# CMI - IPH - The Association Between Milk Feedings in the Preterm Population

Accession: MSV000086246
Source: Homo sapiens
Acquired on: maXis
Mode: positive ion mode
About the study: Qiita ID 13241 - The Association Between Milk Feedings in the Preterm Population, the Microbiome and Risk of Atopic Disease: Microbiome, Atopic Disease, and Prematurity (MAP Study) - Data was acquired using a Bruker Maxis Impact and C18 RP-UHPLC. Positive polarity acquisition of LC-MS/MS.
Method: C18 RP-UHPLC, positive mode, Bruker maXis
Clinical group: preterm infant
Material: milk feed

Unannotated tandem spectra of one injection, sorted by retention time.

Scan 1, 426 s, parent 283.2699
69.0722 ... 38
79.0565 ... 35
81.0720 ... 49
83.0880 ... 76
93.0722 ... 92
95.0884 ... 80
97.0677 ... 54
97.1041 ... 62
107.0880 ... 92
109.1037 ... 47
121.1038 ... 92
135.1197 ... 100
149.1361 ... 66
163.1515 ... 41

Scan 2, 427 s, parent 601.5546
135.1199 ... 18
139.1150 ... 18
149.1357 ... 21
153.1308 ... 19
163.1518 ... 19
167.1469 ... 17
177.1677 ... 15
181.1627 ... 14
247.2479 ... 71
248.2513 ... 16
265.2588 ... 100
266.2620 ... 23
283.2699 ... 92
284.2732 ... 20

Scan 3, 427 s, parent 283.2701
69.0724 ... 50
79.0565 ... 36
81.0722 ... 61
83.0880 ... 83
93.0723 ... 100
95.0881 ... 84
97.0672 ... 56
97.1036 ... 65
107.0882 ... 93
109.1037 ... 47
121.1042 ... 83
135.1200 ... 98
149.1358 ... 62
163.1514 ... 39

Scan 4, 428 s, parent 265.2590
67.0572 ... 45
69.0724 ... 45
79.0558 ... 37
81.0723 ... 80
83.0872 ... 43
93.0725 ... 72
95.0881 ... 94
97.0676 ... 35
107.0878 ... 76
109.1038 ... 48
121.1044 ... 100
135.1201 ... 85
149.1356 ... 49
247.2483 ... 37

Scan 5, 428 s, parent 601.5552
135.1199 ... 19
139.1149 ... 18
149.1358 ... 21
153.1308 ... 19
163.1517 ... 20
167.1467 ... 17
177.1677 ... 16
181.1627 ... 15
247.2477 ... 71
248.2510 ... 16
265.2588 ... 100
266.2618 ... 20
283.2698 ... 89
284.2733 ... 18

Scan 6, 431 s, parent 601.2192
149.1352 ... 5
153.1306 ... 5
163.1517 ... 5
233.0838 ... 30
247.2466 ... 18
248.2510 ... 5
265.2594 ... 24
266.2621 ... 5
283.2708 ... 20
341.3121 ... 8
381.1031 ... 32
382.1049 ... 7
479.1779 ... 12
601.2180 ... 100

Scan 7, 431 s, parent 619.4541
289.9500 ... 3
323.2643 ... 4
331.9620 ... 4
351.9696 ... 3
393.9802 ... 8
413.9867 ... 6
415.9824 ... 6
455.9987 ... 8
476.0047 ... 7
478.0002 ... 14
540.0185 ... 36
558.0302 ... 10
617.4357 ... 3
619.4537 ... 100

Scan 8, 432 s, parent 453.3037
89.0632 ... 14
123.0438 ... 9
123.0847 ... 15
133.0927 ... 10
155.0846 ... 18
181.0871 ... 8
209.0834 ... 11
277.1048 ... 10
339.2295 ... 8
450.2957 ... 47
450.7955 ... 29
451.2934 ... 13
451.7917 ... 7
453.3032 ... 100

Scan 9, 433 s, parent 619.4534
323.2637 ... 3
331.9611 ... 4
353.9642 ... 2
393.9795 ... 7
413.9849 ... 5
415.9824 ... 5
455.9966 ... 7
457.9935 ... 2
476.0044 ... 8
477.9998 ... 14
540.0184 ... 35
541.0226 ... 4
558.0292 ... 12
619.4536 ... 100

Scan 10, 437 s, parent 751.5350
89.0621 ... 1
123.0449 ... 1
133.0889 ... 1
751.5350 ... 100

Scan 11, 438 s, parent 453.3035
89.0614 ... 12
109.0670 ... 4
123.0847 ... 4
133.0894 ... 14
177.1174 ... 5
205.0931 ... 5
233.0718 ... 5
251.0900 ... 7
333.2007 ... 5
428.7801 ... 4
450.2932 ... 35
450.7958 ... 33
451.2979 ... 10
453.3029 ... 100

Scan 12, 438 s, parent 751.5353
751.5351 ... 100

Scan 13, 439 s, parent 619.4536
289.9501 ... 1
331.9620 ... 2
351.9673 ... 1
353.9611 ... 1
393.9803 ... 4
413.9857 ... 3
415.9811 ... 3
455.9977 ... 4
476.0061 ... 4
477.9991 ... 7
540.0182 ... 17
541.0177 ... 1
558.0298 ... 5
619.4537 ... 100

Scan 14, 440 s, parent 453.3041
89.0624 ... 15
123.0459 ... 10
123.0835 ... 11
133.0882 ... 8
137.0583 ... 9
169.0536 ... 10
207.0615 ... 11
209.0818 ... 8
233.0790 ... 9
251.0897 ... 10
450.2941 ... 36
450.7929 ... 27
451.2955 ... 13
453.3009 ... 100

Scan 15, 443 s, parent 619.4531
289.9492 ... 1
325.2053 ... 1
331.9612 ... 1
351.9689 ... 1
393.9790 ... 2
413.9847 ... 1
415.9799 ... 1
455.9969 ... 2
476.0052 ... 2
478.0010 ... 4
540.0184 ... 11
541.0183 ... 1
558.0287 ... 3
619.4534 ... 100

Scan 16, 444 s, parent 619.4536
289.9496 ... 1
331.9599 ... 1
351.9683 ... 1
393.9796 ... 3
413.9877 ... 2
415.9817 ... 2
455.9971 ... 3
457.9935 ... 1
476.0055 ... 3
478.0004 ... 4
540.0180 ... 11
541.0211 ... 1
558.0291 ... 4
619.4538 ... 100

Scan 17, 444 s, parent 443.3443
159.0214 ... 1
177.0323 ... 2
179.0719 ... 9
180.9927 ... 2
259.0403 ... 9
277.0489 ... 1
287.1086 ... 3
315.1038 ... 13
333.1148 ... 7
343.1705 ... 3
371.1662 ... 2
389.1779 ... 13
390.1828 ... 2
443.3438 ... 100

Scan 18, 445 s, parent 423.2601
134.9868 ... 14
152.9979 ... 32
162.9823 ... 36
180.9933 ... 100
199.0043 ... 11

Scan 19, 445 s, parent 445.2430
179.0718 ... 8
259.0395 ... 7
315.1041 ... 7
333.1151 ... 4
389.1783 ... 10
443.3442 ... 100
445.2422 ... 20

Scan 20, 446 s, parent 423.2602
134.9868 ... 17
152.9979 ... 37
162.9825 ... 37
180.9934 ... 100
181.9971 ... 5
199.0043 ... 10

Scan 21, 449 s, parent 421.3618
89.0622 ... 6
133.0870 ... 4
134.9868 ... 19
152.9978 ... 32
162.9817 ... 30
180.9937 ... 100
199.0035 ... 11

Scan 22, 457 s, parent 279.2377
67.0565 ... 30
79.0563 ... 13
81.0721 ... 61
91.0556 ... 8
93.0722 ... 18
95.0877 ... 100
105.0733 ... 10
109.1037 ... 53
121.1033 ... 14
123.1200 ... 15
131.0873 ... 14
135.1199 ... 9
137.1358 ... 10
145.1049 ... 8

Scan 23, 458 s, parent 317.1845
105.0353 ... 58
106.0441 ... 5
110.9786 ... 5
147.0004 ... 5
149.0633 ... 100
150.0665 ... 10
189.0484 ... 7
279.1323 ... 6
317.1853 ... 57

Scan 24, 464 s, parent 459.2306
111.0438 ... 8
121.0637 ... 7
123.0438 ... 8
137.0602 ... 16
179.0724 ... 7
181.0849 ... 8
183.0651 ... 11
193.0868 ... 7
197.0862 ... 8
209.0833 ... 7
237.1142 ... 10
269.1410 ... 8
299.0704 ... 7
457.3569 ... 100

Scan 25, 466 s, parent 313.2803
71.0877 ... 7
81.0727 ... 8
93.0714 ... 7
95.0879 ... 15
105.0358 ... 58
106.0398 ... 6
109.1025 ... 8
123.0462 ... 11
123.0817 ... 10
135.1212 ... 10
149.0625 ... 100
150.0659 ... 11
257.2520 ... 12
313.2803 ... 26

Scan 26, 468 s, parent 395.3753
81.0715 ... 45
95.0883 ... 27
105.0723 ... 33
109.1031 ... 33
123.1194 ... 23
131.0875 ... 28
133.1042 ... 51
145.1036 ... 100
147.1198 ... 56
157.1041 ... 25
159.1194 ... 99
161.1348 ... 25
173.1357 ... 38
395.3748 ... 75

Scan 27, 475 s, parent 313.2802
95.0870 ... 5
105.0357 ... 51
109.1042 ... 6
121.0681 ... 7
123.0446 ... 8
123.0794 ... 6
149.0629 ... 100
150.0676 ... 9
181.0877 ... 10
183.0672 ... 7

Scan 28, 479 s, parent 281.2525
81.0716 ... 79
83.0873 ... 39
91.0564 ... 47
95.0876 ... 100
97.1031 ... 44
105.0714 ... 67
107.0871 ... 60
109.1037 ... 71
119.0872 ... 56
121.1032 ... 49
133.1037 ... 73
135.1190 ... 33
147.1184 ... 53
161.1344 ... 31

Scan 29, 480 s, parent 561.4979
95.0872 ... 61
97.1029 ... 67
109.1033 ... 52
111.1184 ... 42
123.1188 ... 43
133.1033 ... 53
135.1192 ... 44
147.1194 ... 54
149.1349 ... 42
161.1344 ... 59
175.1506 ... 43
245.2304 ... 100
263.2407 ... 98
561.4977 ... 87

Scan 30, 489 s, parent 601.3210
179.0710 ... 18
259.0395 ... 21
315.1031 ... 36
316.1051 ... 7
337.2126 ... 11
443.1917 ... 6
471.1838 ... 11
499.2518 ... 15
500.2570 ... 5
527.2471 ... 17
528.2512 ... 5
545.2596 ... 16
546.2661 ... 6
601.3217 ... 100

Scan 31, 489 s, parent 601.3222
179.0708 ... 16
259.0381 ... 21
315.1025 ... 51
316.1056 ... 9
337.2126 ... 6
443.1883 ... 5
471.1864 ... 11
499.2525 ... 15
500.2527 ... 5
501.2679 ... 5
527.2473 ... 22
545.2576 ... 17
546.2603 ... 6
601.3226 ... 100

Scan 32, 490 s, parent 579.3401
152.9978 ... 9
162.9821 ... 7
180.9929 ... 53
191.0129 ... 5
199.0033 ... 7
216.9925 ... 12
219.0083 ... 11
235.0043 ... 42
237.0578 ... 8
244.9883 ... 19
262.9998 ... 100
264.0033 ... 11
319.0657 ... 13
449.2027 ... 6

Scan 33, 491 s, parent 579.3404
123.0436 ... 7
134.9862 ... 6
145.0065 ... 6
152.9978 ... 12
162.9806 ... 10
180.9927 ... 55
216.9945 ... 15
219.0100 ... 8
235.0041 ... 44
237.0551 ... 7
244.9885 ... 22
262.9998 ... 100
264.0045 ... 9
319.0638 ... 20

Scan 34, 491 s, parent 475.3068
95.0881 ... 11
123.0462 ... 12
149.0984 ... 7
181.0864 ... 13
251.0517 ... 100
252.0546 ... 14
269.0598 ... 10
307.1151 ... 84
308.1181 ... 25
363.1786 ... 91
364.1794 ... 16
419.2415 ... 8
473.2449 ... 6
473.3368 ... 7

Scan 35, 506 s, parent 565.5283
83.0870 ... 13
95.0869 ... 17
97.1029 ... 18
109.1028 ... 15
121.1029 ... 23
135.1188 ... 35
139.1138 ... 17
149.1346 ... 26
153.1293 ... 14
163.1502 ... 19
247.2455 ... 56
265.2562 ... 100
266.2597 ... 19
529.5061 ... 14

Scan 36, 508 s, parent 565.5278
83.0869 ... 13
95.0874 ... 27
97.1027 ... 20
109.1028 ... 21
121.1027 ... 36
135.1187 ... 46
139.1134 ... 19
149.1341 ... 36
153.1293 ... 23
163.1507 ... 19
177.1663 ... 19
247.2451 ... 53
265.2560 ... 100
266.2593 ... 21

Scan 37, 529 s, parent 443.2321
123.0431 ... 20
123.0817 ... 8
123.1180 ... 7
135.1196 ... 6
149.0990 ... 8
163.1137 ... 6
181.0841 ... 9
189.1673 ... 7
197.0814 ... 6
237.1123 ... 8
237.1509 ... 7
255.1262 ... 9
287.2415 ... 13
441.3803 ... 100

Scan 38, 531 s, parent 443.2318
123.0439 ... 13
135.1187 ... 13
137.1343 ... 6
149.0987 ... 10
165.0537 ... 6
175.1506 ... 9
181.0870 ... 7
189.1656 ... 9
197.0797 ... 7
233.1936 ... 8
237.1144 ... 6
255.1231 ... 6
287.2407 ... 13
441.3792 ... 100

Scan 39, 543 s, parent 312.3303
60.0471 ... 10
85.1029 ... 8
105.0347 ... 11
109.1036 ... 6
116.1081 ... 6
121.0659 ... 5
121.1038 ... 6
123.0819 ... 15
149.0622 ... 30
181.0881 ... 16
221.1157 ... 6
256.2654 ... 8
310.3145 ... 39
312.3297 ... 100

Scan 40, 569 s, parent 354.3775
88.0766 ... 2
102.0920 ... 2
158.1548 ... 2
284.2985 ... 38
285.3021 ... 7
354.3770 ... 100

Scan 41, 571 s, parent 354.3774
88.0772 ... 2
102.0937 ... 2
158.1547 ... 2
284.2982 ... 45
285.2999 ... 7
354.3772 ... 100

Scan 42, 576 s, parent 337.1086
72.0821 ... 39
109.1010 ... 29
123.0422 ... 28
123.0816 ... 30
125.0968 ... 25
128.1091 ... 29
135.1193 ... 48
142.1243 ... 29
193.0839 ... 32
209.0775 ... 43
277.1450 ... 32
284.2993 ... 29
335.1508 ... 33
337.1086 ... 100

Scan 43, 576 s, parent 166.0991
79.0544 ... 5
83.0616 ... 13
103.0556 ... 12
105.0714 ... 27
106.0755 ... 8
107.0533 ... 4
108.0525 ... 6
124.0881 ... 100
125.0864 ... 5
148.0896 ... 7

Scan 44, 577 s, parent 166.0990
79.0569 ... 5
83.0618 ... 12
103.0562 ... 11
105.0709 ... 22
106.0735 ... 5
107.0585 ... 5
123.0823 ... 6
124.0880 ... 100
125.0896 ... 6

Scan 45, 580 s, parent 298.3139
60.0476 ... 6
97.1036 ... 5
102.0926 ... 7
107.0870 ... 9
111.0440 ... 12
113.0603 ... 7
121.1032 ... 8
123.0821 ... 8
123.1171 ... 6
137.0961 ... 6
139.0765 ... 6
147.1201 ... 5
177.1251 ... 6
298.3133 ... 100

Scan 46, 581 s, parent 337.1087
83.0845 ... 28
97.1013 ... 48
121.1031 ... 28
123.0816 ... 44
123.1185 ... 28
179.1104 ... 29
181.0844 ... 28
193.0847 ... 30
256.2655 ... 30
277.1474 ... 43
279.1587 ... 40
335.1849 ... 38
335.2200 ... 57
337.1069 ... 100

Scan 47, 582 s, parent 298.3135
85.1026 ... 8
93.0705 ... 6
95.0883 ... 6
107.0882 ... 5
109.0659 ... 8
109.1023 ... 6
116.1105 ... 8
123.0803 ... 10
125.0613 ... 6
137.0959 ... 6
181.0879 ... 5
256.2655 ... 5
298.3145 ... 100

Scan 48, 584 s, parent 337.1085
81.0710 ... 45
83.0868 ... 58
88.0764 ... 44
97.1034 ... 66
123.0813 ... 45
133.1013 ... 57
137.1003 ... 44
163.1481 ... 64
165.0912 ... 43
193.0861 ... 49
279.1225 ... 49
279.1571 ... 48
334.3137 ... 62
337.1115 ... 100

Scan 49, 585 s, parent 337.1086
83.0872 ... 62
95.0861 ... 50
97.0662 ... 48
121.1014 ... 76
135.1165 ... 46
165.0912 ... 66
193.0869 ... 48
209.0788 ... 61
221.1145 ... 39
277.1443 ... 60
284.3000 ... 57
335.1501 ... 87
335.1830 ... 63
337.1079 ... 100

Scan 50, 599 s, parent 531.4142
71.0867 ... 5
73.0294 ... 6
85.1024 ... 6
105.0014 ... 100
123.0131 ... 5
123.0438 ... 10
137.0588 ... 10
179.0687 ... 5
181.0853 ... 12
197.0806 ... 7
255.1216 ... 11
345.2105 ... 10
529.4645 ... 44
531.4078 ... 6

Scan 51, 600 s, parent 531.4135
73.0299 ... 5
105.0015 ... 100
106.0045 ... 5
106.9975 ... 5
123.0129 ... 9
123.0431 ... 14
137.0582 ... 6
179.0689 ... 6
181.0845 ... 11
183.0640 ... 6
211.0952 ... 5
255.1240 ... 11
345.2096 ... 14
529.4637 ... 35

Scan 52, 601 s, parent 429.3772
95.0870 ... 6
123.0430 ... 11
139.0763 ... 6
149.0967 ... 12
163.1129 ... 23
165.0926 ... 100
166.0956 ... 13
175.1134 ... 8
177.0917 ... 21
181.0848 ... 7
191.1081 ... 18
205.1250 ... 12
219.1382 ... 6
429.3785 ... 15

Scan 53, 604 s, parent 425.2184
123.0422 ... 22
123.0813 ... 10
137.0987 ... 10
149.0974 ... 15
163.0748 ... 9
163.1130 ... 17
165.0929 ... 100
177.0921 ... 22
179.0698 ... 8
181.0844 ... 14
191.1091 ... 14
195.1014 ... 9
205.1242 ... 21
219.1411 ... 8

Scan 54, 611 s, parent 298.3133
60.0473 ... 9
95.0868 ... 8
102.0927 ... 9
105.0712 ... 5
109.0658 ... 9
109.1019 ... 5
111.0439 ... 5
111.0808 ... 5
121.1027 ... 8
123.0818 ... 11
123.1172 ... 11
137.0970 ... 8
181.0852 ... 6
298.3128 ... 100

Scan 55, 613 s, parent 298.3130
60.0463 ... 7
71.0864 ... 6
81.0726 ... 7
83.0866 ... 6
95.0876 ... 6
105.0708 ... 7
109.1038 ... 11
111.0460 ... 7
111.0798 ... 9
113.0594 ... 6
123.0797 ... 7
181.0846 ... 6
209.0794 ... 6
298.3126 ... 100

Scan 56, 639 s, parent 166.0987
79.0564 ... 7
83.0619 ... 12
103.0556 ... 11
105.0713 ... 36
107.0609 ... 11
124.0878 ... 100
125.0897 ... 9

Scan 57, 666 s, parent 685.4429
123.0424 ... 5
137.0588 ... 4
181.0851 ... 4
195.1003 ... 3
197.0779 ... 2
209.0802 ... 2
237.1118 ... 3
253.1077 ... 2
255.1221 ... 4
323.1480 ... 2
329.1636 ... 3
683.3547 ... 2
683.5963 ... 2
685.4427 ... 100

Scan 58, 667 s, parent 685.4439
123.0429 ... 3
137.0580 ... 2
179.0686 ... 1
181.0843 ... 1
195.1011 ... 1
197.0804 ... 1
209.0810 ... 1
223.0975 ... 1
237.1127 ... 1
253.1064 ... 1
255.1237 ... 1
329.1621 ... 1
683.6053 ... 1
685.4435 ... 100

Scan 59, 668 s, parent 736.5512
74.0980 ... 100
75.1008 ... 8
123.0426 ... 21
137.0575 ... 14
181.0858 ... 16
195.1010 ... 10
197.0792 ... 8
209.0809 ... 9
237.1145 ... 9
253.1065 ... 7
255.1216 ... 8
279.1261 ... 8
307.1540 ... 7
387.2071 ... 7

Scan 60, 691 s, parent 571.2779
123.0422 ... 100
137.0579 ... 46
179.0681 ... 18
181.0846 ... 60
193.0847 ... 25
195.1000 ... 29
197.0784 ... 22
209.0822 ... 19
237.1091 ... 28
239.0878 ... 21
255.1213 ... 32
295.1502 ... 17
311.1485 ... 24
313.1609 ... 17
